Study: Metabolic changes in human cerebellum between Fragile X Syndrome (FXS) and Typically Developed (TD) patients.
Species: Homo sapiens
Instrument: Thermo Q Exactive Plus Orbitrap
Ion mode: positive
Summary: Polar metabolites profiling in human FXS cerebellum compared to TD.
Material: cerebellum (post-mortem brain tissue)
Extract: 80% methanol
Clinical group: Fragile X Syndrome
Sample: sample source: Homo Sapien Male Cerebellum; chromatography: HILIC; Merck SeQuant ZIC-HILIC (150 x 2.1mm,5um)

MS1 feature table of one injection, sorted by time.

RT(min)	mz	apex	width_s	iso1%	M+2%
1.37	155.107	1.6e4	12	-	-
1.40	119.086	1.3e5	146	-	-
1.40	190.050	2.4e4	89	-	-
1.40	144.102	2.1e4	44	-	-
1.40	389.177	2.1e4	10	-	-
1.40	107.049	2.0e4	28	-	-
1.40	159.169	2.0e4	12	-	-
1.42	162.907	2.5e4	61	-	-
1.42	193.122	2.5e4	32	-	-
1.42	164.107	1.9e4	54	-	-
1.42	167.107	1.9e4	18	-	-
1.42	866.815	1.5e4	9	-	-
1.44	171.157	2.5e4	22	-	-
1.44	206.083	2.2e4	28	-	-
1.44	229.236	2.2e4	23	-	-
1.44	236.073	2.1e4	28	-	-
1.44	225.123	2.0e4	6	-	-
1.44	258.170	1.6e4	7	-	-
1.44	611.183	1.4e4	12	-	-
1.44	194.154	1.4e4	7	-	-
1.47	237.196	1.1e5	54	-	-
1.47	174.112	2.5e4	35	-	-
1.47	173.165	2.2e4	22	-	-
1.47	134.081	2.1e4	10	-	-
1.47	294.227	1.8e4	9	-	-
1.49	123.055	1.4e5	10	-	-
1.49	235.080	3.1e4	98	-	-
1.49	150.091	2.1e4	12	-	-
1.49	600.467	1.6e4	25	-	-
1.52	193.095	3.0e4	100	-	-
1.52	153.102	2.6e4	41	-	-
1.52	157.984	2.5e4	44	-	-
1.52	216.123	2.2e4	15	-	-
1.52	223.169	1.8e4	10	-	-
1.52	876.798	1.8e4	15	-	-
1.54	141.113	3.0e4	91	-	-
1.57	180.159	2.1e4	38	-	-
1.57	388.254	1.9e4	10	-	-
1.59	112.018	3.1e4	28	-	-
1.59	418.379	2.5e4	44	-	-
1.59	199.011	2.4e4	64	-	-
1.59	437.345	2.4e4	41	-	-
1.59	130.106	2.3e4	32	-	-
1.59	166.123	2.2e4	29	-	-
1.59	138.066	2.1e4	22	-	-
1.59	132.089	1.8e4	22	-	-
1.59	408.368	1.8e4	19	-	-
1.59	466.410	1.8e4	15	-	-
1.62	100.051	2.1e4	31	-	-
1.62	422.384	2.0e4	28	-	-
1.62	374.325	1.9e4	13	-	-
1.64	696.649	3.5e4	198	-	-
1.64	256.263	2.4e4	15	-	-
1.64	240.142	2.4e4	15	-	-
1.64	155.047	2.1e4	35	-	-
1.64	283.165	1.9e4	12	-	-
1.64	394.238	1.8e4	18	-	-
1.66	143.082	2.5e4	41	-	-
1.66	176.143	2.3e4	35	-	-
1.66	401.247	2.2e4	19	-	-
1.66	87.056	2.2e4	18	-	-
1.66	909.865	2.2e4	13	-	-
1.66	134.118	2.1e4	13	-	-
1.66	554.463	2.0e4	16	-	-
1.66	211.200	1.9e4	23	-	-
1.66	133.101	1.8e4	13	-	-
1.66	319.055	1.6e4	13	-	-
1.66	168.123	1.5e4	23	-	-
1.69	215.094	3.0e4	19	-	-
1.69	186.197	2.3e4	12	-	-
1.69	211.169	1.5e4	13	-	-
1.71	199.217	6.2e4	31	-	-
1.71	753.517	2.4e4	29	-	-
1.71	163.123	2.3e4	10	-	-
1.71	96.064	2.2e4	47	-	-
1.71	389.177	2.2e4	13	-	-
1.71	209.154	1.9e4	16	-	-
1.71	120.089	1.7e4	18	-	-
1.74	134.081	3.1e4	63	-	-
1.74	286.212	3.1e4	22	-	-
1.74	152.107	2.2e4	15	-	-
1.74	433.254	2.1e4	9	-	-
1.74	839.787	2.0e4	10	-	-
1.76	853.803	3.0e4	32	-	-
1.76	370.233	2.7e4	104	-	-
1.76	388.212	2.1e4	16	-	-
1.79	339.312	3.0e4	57	-	-
1.81	143.118	3.8e4	51	-	-
1.81	906.632	3.4e4	6	-	-
1.81	296.045	2.4e4	32	-	-
1.81	154.097	2.3e4	9	-	-
1.81	532.410	2.0e4	20	-	-
1.84	826.676	5.8e4	10	44	-
1.84	890.638	5.7e4	7	68	-
1.84	242.175	3.1e4	76	-	-
1.84	808.560	2.8e4	7	-	-
1.84	300.195	2.5e4	6	-	-
1.84	881.834	2.2e4	19	-	-
1.84	510.436	2.0e4	35	-	-
1.84	142.159	1.8e4	15	-	-
1.86	904.590	1.1e5	10	53	-
1.86	810.681	5.7e4	12	56	-
1.86	504.323	5.4e4	7	-	-
1.86	808.665	4.8e4	9	-	-
1.86	334.729	3.6e4	9	-	-
1.86	728.603	3.5e4	16	-	-
1.86	350.207	3.3e4	7	-	-
1.86	814.675	3.0e4	9	-	-
1.86	113.105	2.7e4	10	-	-
1.86	256.175	2.3e4	26	-	-
1.88	627.535	1.3e5	10	40	-
1.88	762.527	9.7e4	12	50	-
1.88	812.542	4.3e4	10	-	-
1.88	887.564	3.6e4	9	-	-
1.88	854.574	3.6e4	10	-	-
1.88	828.691	3.4e4	10	-	-
1.88	605.549	3.1e4	9	-	-
1.88	816.573	3.1e4	6	-	-
1.88	640.587	2.6e4	41	-	-
1.88	736.542	2.6e4	6	-	-
1.88	796.738	2.6e4	16	-	-
1.88	149.060	2.0e4	101	-	-
1.91	463.130	2.0e5	9	41	27
1.91	788.543	1.6e5	12	47	-
1.91	445.120	1.5e5	10	37	-
1.91	850.251	1.4e5	9	75	61
1.91	577.519	7.9e4	12	44	-
1.91	924.269	6.7e4	10	85	91
1.91	610.184	6.2e4	15	48	-
1.91	840.571	4.5e4	15	-	-
1.91	582.207	4.4e4	6	-	-
1.91	219.174	4.4e4	26	-	-
1.91	355.070	4.3e4	7	-	-
1.91	579.535	4.2e4	9	-	-
1.91	537.149	3.7e4	7	-	-
1.91	434.169	3.2e4	7	-	-
1.91	322.078	2.8e4	9	-	-
1.91	302.196	2.4e4	23	-	-
1.91	128.071	2.4e4	7	-	-
1.91	600.468	2.1e4	16	-	-
1.93	389.112	1.8e5	9	26	19
1.93	223.064	1.8e5	10	-	-
1.93	480.157	1.3e5	9	39	-
1.93	190.071	7.1e4	10	-	-
1.93	149.045	6.6e4	9	-	-
1.93	551.503	6.4e4	12	-	-
1.93	536.165	5.4e4	18	-	-
1.93	508.188	5.2e4	9	-	-
1.93	334.479	4.8e4	10	-	-
1.93	647.458	4.1e4	18	57	-
1.93	828.556	3.7e4	10	-	-
1.93	78.723	3.6e4	7	-	-
1.93	322.194	3.6e4	6	-	-
1.93	248.059	3.5e4	6	-	-
1.93	856.589	3.1e4	10	-	-
1.93	818.589	2.9e4	10	-	-
1.93	362.987	2.8e4	9	-	-
1.93	522.597	2.7e4	26	-	-
1.93	431.330	2.6e4	29	-	-
1.93	357.278	2.6e4	9	-	-
1.96	342.300	5.3e4	10	-	-
1.96	684.203	5.0e4	15	67	-
1.96	430.243	4.8e4	9	-	-
1.96	512.147	3.6e4	7	-	-
1.96	488.359	3.2e4	9	-	-
1.96	298.082	2.5e4	6	-	-
1.96	162.076	2.3e4	9	-	-
1.98	293.191	1.5e5	10	43	-
1.98	300.201	5.3e4	15	-	-
1.98	338.342	4.6e4	18	-	-
1.98	74.099	4.0e4	25	-	-
1.98	113.111	3.9e4	18	-	-
1.98	400.378	2.4e4	47	-	-
2.01	500.379	9.5e4	10	-	-
2.01	460.269	7.0e4	7	-	-
2.01	113.060	6.7e4	18	-	-
2.01	314.269	6.6e4	16	-	-
2.01	416.228	5.9e4	7	-	-
2.01	415.211	5.9e4	9	-	-
2.01	304.176	5.0e4	16	-	-
2.01	432.238	4.5e4	9	-	-
2.01	88.073	4.4e4	42	-	-
2.01	297.242	4.2e4	23	-	-
2.01	212.118	3.8e4	81	-	-
2.01	758.221	2.9e4	38	-	-
2.01	295.227	2.7e4	9	-	-
2.01	308.279	2.4e4	12	-	-
2.01	332.331	2.3e4	34	-	-
2.03	442.337	1.4e5	9	-	-
2.03	177.055	4.9e4	9	-	-
2.03	760.584	4.2e4	15	-	-
2.03	241.180	3.3e4	195	-	-
2.03	216.123	2.0e4	19	-	-
2.05	243.183	1.4e5	12	31	-
2.05	570.283	1.3e5	10	32	-
2.05	200.201	4.4e4	32	-	-
2.05	530.391	4.1e4	6	-	-
2.05	526.314	3.9e4	9	-	-
2.05	398.290	3.6e4	9	-	-
2.05	332.207	3.1e4	15	-	-
